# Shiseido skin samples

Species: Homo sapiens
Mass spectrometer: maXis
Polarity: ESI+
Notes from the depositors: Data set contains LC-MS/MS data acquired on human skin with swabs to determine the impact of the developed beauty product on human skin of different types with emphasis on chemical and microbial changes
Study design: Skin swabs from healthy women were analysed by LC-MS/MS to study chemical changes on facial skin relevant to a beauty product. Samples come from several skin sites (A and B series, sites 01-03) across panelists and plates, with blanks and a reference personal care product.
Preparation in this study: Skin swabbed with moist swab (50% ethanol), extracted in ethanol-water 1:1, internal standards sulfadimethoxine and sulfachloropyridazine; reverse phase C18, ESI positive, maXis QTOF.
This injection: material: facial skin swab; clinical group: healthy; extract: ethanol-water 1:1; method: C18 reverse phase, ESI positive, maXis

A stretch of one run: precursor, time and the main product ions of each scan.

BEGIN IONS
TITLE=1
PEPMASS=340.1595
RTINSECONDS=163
98.975 4
101.060 5
153.054 4
158.997 4
161.057 6
161.102 4
181.048 5
189.011 4
195.123 5
207.123 5
219.084 4
219.098 4
249.112 9
250.115 6
320.107 18
329.109 15
338.158 12
340.159 100
END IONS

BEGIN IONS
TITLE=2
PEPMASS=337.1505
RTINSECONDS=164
140.040 3
147.050 7
171.060 3
173.078 3
181.105 3
182.072 3
202.090 3
207.052 10
217.100 5
225.065 3
233.068 7
237.091 4
251.081 7
261.139 3
277.094 5
299.134 3
321.147 3
337.150 100
END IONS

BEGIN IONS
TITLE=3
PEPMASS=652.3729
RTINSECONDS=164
133.084 17
197.082 18
215.094 11
239.149 22
241.107 27
259.121 15
285.134 30
303.145 54
329.160 14
337.152 15
347.170 48
391.196 72
435.222 68
479.252 16
603.323 93
604.333 25
635.351 13
652.375 100
END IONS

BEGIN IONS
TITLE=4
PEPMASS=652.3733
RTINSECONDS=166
133.087 20
153.056 33
171.065 11
197.080 12
239.148 16
259.118 31
285.131 26
303.144 50
304.146 25
347.172 83
348.177 20
391.196 61
392.207 11
435.219 42
603.322 100
604.330 19
635.353 18
652.376 93
END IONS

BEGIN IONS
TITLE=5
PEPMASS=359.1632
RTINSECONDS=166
129.054 2
160.057 3
173.078 2
181.047 2
189.047 4
204.079 2
207.056 2
217.105 4
233.070 3
251.080 4
261.130 3
277.095 3
303.144 3
305.159 3
321.126 2
337.153 3
343.150 4
359.164 100
END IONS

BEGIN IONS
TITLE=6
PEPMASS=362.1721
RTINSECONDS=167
120.079 3
130.057 4
173.078 4
181.050 4
193.062 3
217.106 2
247.144 4
251.080 3
258.101 3
261.132 3
269.063 2
305.159 3
347.164 3
349.183 3
359.666 8
360.168 18
360.667 9
362.173 100
END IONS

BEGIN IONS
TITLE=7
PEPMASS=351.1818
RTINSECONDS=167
89.060 31
109.031 34
129.052 34
133.083 19
165.069 13
173.079 100
177.109 28
185.132 20
202.106 17
217.102 81
218.112 14
229.108 23
261.128 52
303.141 26
305.170 40
325.127 13
335.156 16
349.179 51
END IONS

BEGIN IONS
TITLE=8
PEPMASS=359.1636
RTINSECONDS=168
133.086 4
160.058 8
161.064 4
163.027 4
173.077 4
189.042 6
207.057 5
217.105 5
233.069 7
234.084 4
251.084 10
261.129 5
275.079 4
277.099 7
321.127 6
337.153 4
343.147 6
359.165 100
END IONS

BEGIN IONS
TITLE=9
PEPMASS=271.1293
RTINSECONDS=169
123.120 7
133.085 9
161.062 13
169.025 10
195.136 5
198.928 5
200.970 8
204.085 10
207.045 12
216.939 5
233.073 5
234.949 16
236.033 5
249.119 24
250.115 9
252.965 21
264.132 5
271.132 100
END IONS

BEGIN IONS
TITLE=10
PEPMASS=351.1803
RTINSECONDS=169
78.062 9
89.061 12
109.026 16
129.052 18
133.087 9
153.054 11
173.077 53
177.112 11
185.078 9
196.122 9
217.104 100
261.133 25
263.106 9
286.142 9
305.154 30
331.177 11
349.172 9
351.180 14
END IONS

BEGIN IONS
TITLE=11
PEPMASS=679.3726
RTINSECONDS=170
109.027 10
133.087 11
153.054 20
197.082 17
241.108 33
259.117 12
285.135 22
303.143 58
304.151 9
347.170 69
348.175 23
391.197 100
392.197 21
435.220 46
436.223 14
479.249 8
647.351 41
648.353 10
END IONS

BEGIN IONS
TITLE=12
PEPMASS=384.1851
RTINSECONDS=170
89.059 5
129.050 2
133.083 2
172.071 2
173.078 5
217.051 2
217.110 2
229.105 2
261.128 5
262.129 2
263.107 2
303.144 1
305.162 3
360.166 2
381.677 15
382.180 9
382.676 3
384.185 100
END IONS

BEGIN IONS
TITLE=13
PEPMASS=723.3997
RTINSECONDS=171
109.028 16
153.054 12
177.112 23
241.107 25
285.130 24
303.140 37
329.154 19
347.170 84
348.171 15
391.194 96
392.201 19
435.220 99
436.222 22
479.246 100
480.243 19
523.271 52
567.305 13
691.369 26
END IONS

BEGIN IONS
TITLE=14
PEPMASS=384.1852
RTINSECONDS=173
173.081 5
174.085 2
212.077 2
217.102 3
219.082 3
229.105 2
233.069 2
239.149 2
241.179 2
259.123 2
261.129 3
283.175 3
305.155 4
354.051 2
381.679 11
382.181 7
382.681 5
384.185 100
END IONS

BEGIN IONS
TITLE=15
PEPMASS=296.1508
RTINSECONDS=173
89.061 12
117.083 10
123.121 10
139.053 12
143.103 10
154.066 10
162.078 12
194.070 15
206.895 11
207.051 11
218.003 11
221.045 10
223.823 16
241.988 14
264.114 11
281.778 10
294.144 34
296.153 100
END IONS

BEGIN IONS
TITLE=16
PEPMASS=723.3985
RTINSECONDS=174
109.030 13
133.083 11
153.054 25
239.149 11
241.106 33
242.112 15
285.131 32
303.142 42
329.161 22
347.168 69
349.175 11
391.199 91
392.200 17
435.224 100
436.224 30
479.249 50
523.272 20
691.374 29
END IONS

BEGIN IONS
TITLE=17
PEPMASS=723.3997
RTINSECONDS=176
241.107 48
285.130 13
303.146 17
329.158 15
347.174 15
348.175 10
391.198 39
392.203 14
435.221 100
436.228 11
479.247 74
480.255 18
481.257 8
523.274 46
524.283 10
567.300 12
691.393 12
692.369 10
END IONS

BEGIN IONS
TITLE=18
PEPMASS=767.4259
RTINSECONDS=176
109.028 13
241.104 33
285.133 25
303.144 21
329.159 12
347.173 31
348.176 11
391.194 49
392.206 15
435.223 60
436.229 23
479.251 100
480.254 9
523.272 58
524.283 23
567.299 25
735.406 21
736.404 14
END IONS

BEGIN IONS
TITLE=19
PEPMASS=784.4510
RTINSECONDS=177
133.087 7
153.057 9
177.114 7
241.110 15
259.118 7
285.137 17
303.145 12
329.159 10
347.170 40
348.173 11
373.183 9
391.196 26
435.219 25
436.222 10
479.252 10
567.301 16
735.397 27
784.452 100
END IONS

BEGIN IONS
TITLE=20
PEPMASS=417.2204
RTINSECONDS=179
109.030 33
133.086 39
151.101 24
153.056 25
173.080 53
177.119 23
195.126 31
197.084 21
217.107 100
239.150 35
261.133 77
283.180 24
285.133 37
305.159 61
306.163 25
349.183 40
391.193 23
393.214 32
END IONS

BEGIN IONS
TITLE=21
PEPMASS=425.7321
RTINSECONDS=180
133.086 65
153.055 39
173.078 82
189.042 25
195.125 29
207.054 40
217.103 63
218.112 28
233.070 44
261.131 100
283.176 27
295.151 29
305.155 52
349.182 70
391.190 26
393.212 24
401.210 58
409.186 57
END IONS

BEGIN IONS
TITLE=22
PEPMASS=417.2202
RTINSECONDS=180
87.047 18
89.059 34
109.029 62
130.057 17
173.080 37
195.119 21
197.084 28
216.095 19
217.106 62
239.149 21
240.150 20
261.131 86
285.138 28
303.164 18
305.158 100
306.157 29
349.185 24
393.208 46
END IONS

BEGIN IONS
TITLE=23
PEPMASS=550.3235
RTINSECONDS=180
147.047 45
191.085 27
195.125 22
239.149 18
261.137 16
339.158 24
347.177 19
367.179 23
391.197 18
435.217 18
497.274 100
498.276 21
515.280 26
526.993 22
538.500 19
547.211 49
548.221 35
550.323 62
END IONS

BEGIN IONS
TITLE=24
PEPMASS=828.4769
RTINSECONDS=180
153.057 18
197.080 23
241.105 15
259.115 16
286.144 13
303.142 34
329.159 21
347.170 24
391.195 13
435.223 37
436.236 13
479.242 12
567.293 25
611.317 16
655.365 13
779.430 16
780.459 13
828.479 100
END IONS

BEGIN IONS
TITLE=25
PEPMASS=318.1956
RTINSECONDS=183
89.062 100
102.067 35
133.084 67
134.087 26
151.106 35
177.109 72
189.013 26
222.042 30
222.890 27
234.865 24
240.087 39
241.088 33
249.106 25
252.082 55
267.094 31
281.009 30
297.106 48
316.113 24
END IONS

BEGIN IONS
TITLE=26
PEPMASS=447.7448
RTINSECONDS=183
109.028 21
133.084 28
217.104 86
218.118 18
239.150 24
261.135 100
273.134 16
277.100 24
305.156 74
317.163 16
329.162 18
349.185 38
350.193 28
373.190 19
393.209 35
423.774 21
425.206 24
438.233 18
END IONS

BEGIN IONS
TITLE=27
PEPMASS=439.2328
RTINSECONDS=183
89.057 40
153.054 30
177.115 32
195.121 35
217.101 59
239.155 24
261.129 65
283.180 24
295.166 31
303.156 23
305.153 100
306.160 32
327.197 37
349.181 46
350.189 27
393.211 27
435.225 31
436.225 27
END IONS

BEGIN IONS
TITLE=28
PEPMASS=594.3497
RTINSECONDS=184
147.047 57
148.047 21
189.091 14
190.060 16
191.075 34
192.076 26
197.093 11
241.110 17
271.000 11
306.142 12
321.164 11
401.165 13
506.697 15
541.299 28
542.311 23
543.306 11
591.266 16
594.349 100
END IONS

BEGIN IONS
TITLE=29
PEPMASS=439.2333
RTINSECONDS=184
89.059 26
109.028 24
153.056 29
168.123 24
173.076 62
177.108 25
195.120 62
217.105 39
239.149 23
241.108 51
261.130 94
285.132 27
305.157 100
327.203 21
349.183 55
391.198 43
393.209 71
435.217 24
END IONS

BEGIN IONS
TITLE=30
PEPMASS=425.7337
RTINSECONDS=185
89.056 37
109.024 43
133.084 100
151.093 28
153.053 44
177.112 42
195.119 78
239.144 70
251.081 39
259.120 31
283.178 56
285.130 33
306.161 27
331.365 31
347.165 30
362.854 29
370.191 30
391.201 45
END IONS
